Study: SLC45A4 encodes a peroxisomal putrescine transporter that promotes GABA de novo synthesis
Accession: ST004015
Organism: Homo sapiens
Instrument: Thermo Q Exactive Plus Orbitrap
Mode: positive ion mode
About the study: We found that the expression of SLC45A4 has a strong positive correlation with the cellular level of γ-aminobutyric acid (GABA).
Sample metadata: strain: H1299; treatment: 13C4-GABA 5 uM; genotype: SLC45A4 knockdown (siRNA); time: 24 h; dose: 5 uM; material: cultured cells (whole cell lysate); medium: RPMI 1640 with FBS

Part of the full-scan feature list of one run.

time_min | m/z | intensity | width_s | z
5.09 | 251.046 | 4.0e4 | 64 | -
5.09 | 270.279 | 3.3e4 | 122 | -
5.09 | 322.258 | 3.1e4 | 142 | -
5.10 | 291.252 | 5.9e4 | 203 | -
5.10 | 249.169 | 3.5e4 | 27 | -
5.11 | 105.034 | 7.7e4 | 219 | -
5.11 | 157.049 | 6.2e4 | 209 | -
5.12 | 199.169 | 3.8e4 | 229 | -
5.12 | 229.068 | 3.2e4 | 97 | -
5.12 | 363.227 | 3.1e4 | 41 | -
5.12 | 238.943 | 7.7e4 | 101 | -
5.12 | 292.284 | 4.5e4 | 104 | -
5.12 | 181.133 | 3.3e4 | 175 | -
5.12 | 331.001 | 3.1e4 | 46 | -
5.13 | 324.274 | 4.2e4 | 199 | -
5.13 | 244.263 | 3.5e4 | 102 | -
5.14 | 218.154 | 3.5e4 | 128 | -
5.16 | 107.967 | 9.9e4 | 43 | -
5.16 | 165.091 | 3.8e4 | 151 | -
5.16 | 198.974 | 5.1e4 | 9 | -
5.16 | 176.992 | 3.3e4 | 7 | -
5.17 | 275.010 | 4.5e4 | 8 | -
5.19 | 139.050 | 1.5e5 | 12 | -
5.19 | 155.010 | 1.3e5 | 9 | -
5.19 | 144.102 | 3.2e4 | 46 | -
5.20 | 162.907 | 8.7e4 | 81 | -
5.20 | 445.383 | 4.0e4 | 22 | -
5.20 | 294.004 | 3.1e4 | 6 | -
5.22 | 401.206 | 8.3e4 | 33 | 1
5.22 | 420.278 | 6.9e4 | 23 | -
5.23 | 444.379 | 1.4e5 | 22 | -
5.23 | 286.248 | 4.7e4 | 21 | -
5.23 | 268.211 | 4.1e4 | 227 | -
5.23 | 266.196 | 3.6e4 | 117 | -
5.23 | 449.336 | 3.4e4 | 29 | -
5.23 | 304.284 | 3.1e4 | 24 | -
5.23 | 191.128 | 5.4e4 | 207 | -
5.23 | 267.171 | 3.9e4 | 134 | -
5.24 | 219.174 | 8.9e4 | 113 | -
5.25 | 135.101 | 6.4e4 | 226 | -
